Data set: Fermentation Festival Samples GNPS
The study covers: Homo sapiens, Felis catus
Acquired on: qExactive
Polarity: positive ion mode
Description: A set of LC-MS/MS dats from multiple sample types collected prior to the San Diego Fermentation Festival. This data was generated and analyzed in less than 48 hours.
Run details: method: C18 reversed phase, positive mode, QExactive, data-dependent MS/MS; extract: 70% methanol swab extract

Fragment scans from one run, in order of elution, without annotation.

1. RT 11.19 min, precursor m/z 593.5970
309.3259 = 0.227
310.3099 = 1.000
327.3364 = 0.127

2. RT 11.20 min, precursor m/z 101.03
101.0349 = 0.774
101.0714 = 1.000
101.0793 = 0.150
101.1077 = 0.237

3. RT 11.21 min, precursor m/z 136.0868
109.0104 = 0.018
109.0763 = 0.336
119.0606 = 0.090
121.1014 = 0.018
136.0868 = 1.000

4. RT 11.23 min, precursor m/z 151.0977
107.0858 = 0.063
109.0762 = 0.078
110.0715 = 0.455
111.0793 = 0.750
124.0870 = 0.110
134.0712 = 0.104
151.0976 = 1.000

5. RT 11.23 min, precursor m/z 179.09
137.0821 = 1.000
138.1022 = 0.049
179.0926 = 0.208

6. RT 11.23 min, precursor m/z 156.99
115.9642 = 1.000
133.9747 = 0.221

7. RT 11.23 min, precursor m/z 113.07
111.0923 = 0.066
113.0713 = 1.000

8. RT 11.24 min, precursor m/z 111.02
102.9564 = 1.000
106.0151 = 0.722

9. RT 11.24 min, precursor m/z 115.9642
115.9641 = 0.232
116.1071 = 0.317
116.1434 = 1.000

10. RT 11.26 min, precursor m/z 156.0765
110.0715 = 1.000
114.0667 = 0.120
139.0739 = 0.203

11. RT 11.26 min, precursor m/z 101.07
101.0349 = 0.769
101.0713 = 1.000
101.0792 = 0.134
101.1078 = 0.265

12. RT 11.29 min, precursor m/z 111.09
102.9564 = 0.008
106.0153 = 0.010
111.0919 = 1.000

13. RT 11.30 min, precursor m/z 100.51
100.0397 = 0.045
100.0509 = 0.138
100.0760 = 1.000
100.1125 = 0.094
100.9566 = 0.008

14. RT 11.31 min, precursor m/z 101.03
100.9570 = 0.019
101.0348 = 0.943
101.0713 = 1.000
101.0793 = 0.125
101.1076 = 0.263

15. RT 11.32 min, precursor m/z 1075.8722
171.0139 = 0.222
197.0114 = 0.157
198.9906 = 0.048
213.0061 = 0.263
214.9848 = 0.260
229.0012 = 1.000
231.0166 = 0.049
232.9957 = 0.086
239.1128 = 0.055
240.9834 = 0.076
247.0122 = 0.225
254.9615 = 0.128
254.9987 = 0.130
267.0893 = 0.194
270.9958 = 0.054
281.1049 = 0.215
283.0839 = 0.161
297.1011 = 0.064
325.0772 = 0.144
337.9504 = 0.043
339.0929 = 0.068
341.1068 = 0.046
435.2813 = 0.060
601.4860 = 0.566
658.0829 = 0.043
769.6758 = 0.255
958.2028 = 0.044

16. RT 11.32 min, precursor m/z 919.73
121.1015 = 0.020
135.1166 = 0.031
148.1423 = 0.019
301.2148 = 0.071
319.2246 = 0.208
597.4831 = 0.020
601.5211 = 0.078
623.5025 = 0.090
637.4802 = 0.383
639.4954 = 0.414
919.7357 = 1.000

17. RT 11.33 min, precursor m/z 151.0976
107.0859 = 0.064
109.0762 = 0.089
110.0716 = 0.468
111.0794 = 0.711
124.0871 = 0.120
134.0713 = 0.106
151.0977 = 1.000

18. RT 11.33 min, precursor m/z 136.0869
109.0108 = 0.020
109.0763 = 0.312
119.0608 = 0.076
136.0868 = 1.000

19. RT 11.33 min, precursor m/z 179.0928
137.0821 = 1.000
138.1027 = 0.060
179.0926 = 0.195

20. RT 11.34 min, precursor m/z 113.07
113.0599 = 0.198
113.0713 = 0.790
113.0838 = 0.184
113.0904 = 1.000
113.1075 = 0.938

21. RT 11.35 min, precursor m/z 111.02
106.0151 = 1.000

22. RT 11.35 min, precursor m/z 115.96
114.8633 = 0.047
115.9646 = 0.207
116.1074 = 0.292
116.1436 = 1.000

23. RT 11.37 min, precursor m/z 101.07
101.0349 = 0.825
101.0714 = 1.000
101.1077 = 0.311

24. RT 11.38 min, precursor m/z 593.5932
309.3262 = 0.217
310.3100 = 1.000
327.3367 = 0.111

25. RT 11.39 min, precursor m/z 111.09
102.9568 = 0.007
106.0154 = 0.012
111.0919 = 1.000

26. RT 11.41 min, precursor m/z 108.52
108.0561 = 0.552
108.0810 = 1.000

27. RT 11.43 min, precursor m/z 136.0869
107.0603 = 0.015
109.0110 = 0.013
109.0762 = 0.326
119.0604 = 0.070
121.0638 = 0.014
136.0868 = 1.000

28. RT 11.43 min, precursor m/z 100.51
100.0399 = 0.051
100.0509 = 0.198
100.0760 = 1.000
100.1125 = 0.106
100.9571 = 0.017

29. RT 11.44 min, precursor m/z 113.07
100.9175 = 0.040
102.9547 = 0.056
113.0712 = 1.000

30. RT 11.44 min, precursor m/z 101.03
100.9571 = 0.020
101.0349 = 0.928
101.0713 = 1.000
101.1077 = 0.233

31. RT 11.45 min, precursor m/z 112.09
100.5102 = 0.019
100.9573 = 0.011
112.0872 = 1.000

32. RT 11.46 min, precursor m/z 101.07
101.0349 = 0.747
101.0713 = 1.000
101.0792 = 0.126
101.1078 = 0.267

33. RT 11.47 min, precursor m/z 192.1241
109.0762 = 0.132
110.0715 = 0.368
111.0793 = 0.123
112.0871 = 0.145
119.0491 = 0.023
124.0872 = 0.049
133.0756 = 0.029
134.0713 = 0.142
136.0862 = 0.024
149.0817 = 0.080
150.1023 = 0.153
151.0977 = 0.421
152.1054 = 0.123
165.1137 = 0.041
175.0973 = 0.265
192.1241 = 1.000

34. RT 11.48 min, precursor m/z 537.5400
281.2946 = 0.236
282.2787 = 1.000
299.3053 = 0.125

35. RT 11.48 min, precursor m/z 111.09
102.9564 = 0.010
106.0151 = 0.010
111.0919 = 1.000

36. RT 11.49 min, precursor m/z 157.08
115.9643 = 1.000
133.9746 = 0.278
157.0836 = 0.938

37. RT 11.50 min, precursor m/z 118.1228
100.1124 = 0.366
118.1228 = 1.000

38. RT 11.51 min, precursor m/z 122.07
103.9559 = 0.079
105.0449 = 0.025
107.0731 = 0.086
122.0715 = 1.000

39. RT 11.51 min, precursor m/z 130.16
112.9670 = 0.561
113.9637 = 0.066
130.1590 = 1.000

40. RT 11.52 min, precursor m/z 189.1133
107.0607 = 0.443
148.0868 = 0.615
172.0871 = 0.028
189.1133 = 1.000

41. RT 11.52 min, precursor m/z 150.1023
107.0603 = 0.008
107.0733 = 0.008
109.0763 = 0.181
110.0602 = 0.029
110.0842 = 0.139
123.0916 = 0.027
133.0759 = 0.136
150.1024 = 1.000

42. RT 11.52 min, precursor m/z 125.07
107.0608 = 0.007
108.0641 = 0.012
125.0710 = 1.000

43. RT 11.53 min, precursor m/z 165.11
107.0607 = 0.206
124.0870 = 0.223
148.0868 = 0.587
165.1134 = 1.000

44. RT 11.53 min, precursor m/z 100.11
100.0511 = 0.011
100.0761 = 0.568
100.1124 = 1.000

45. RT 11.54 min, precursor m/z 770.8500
158.9634 = 0.233
226.9513 = 1.000
262.2525 = 0.142
383.7451 = 0.065
480.7281 = 0.065
535.6112 = 0.064

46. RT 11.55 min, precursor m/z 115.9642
115.9643 = 1.000
116.0705 = 0.086
116.0820 = 0.081
116.1072 = 0.124
116.1436 = 0.137

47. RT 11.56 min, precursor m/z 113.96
100.0062 = 0.636
104.9540 = 0.032
108.9585 = 0.048
113.9639 = 1.000

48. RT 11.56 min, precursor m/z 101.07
100.9570 = 0.065
101.0713 = 1.000

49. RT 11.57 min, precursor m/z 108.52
108.0811 = 1.000

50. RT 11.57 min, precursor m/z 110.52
102.9562 = 0.714
106.0154 = 1.000

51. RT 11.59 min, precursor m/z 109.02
109.0650 = 0.170
109.0763 = 1.000
109.1015 = 0.425
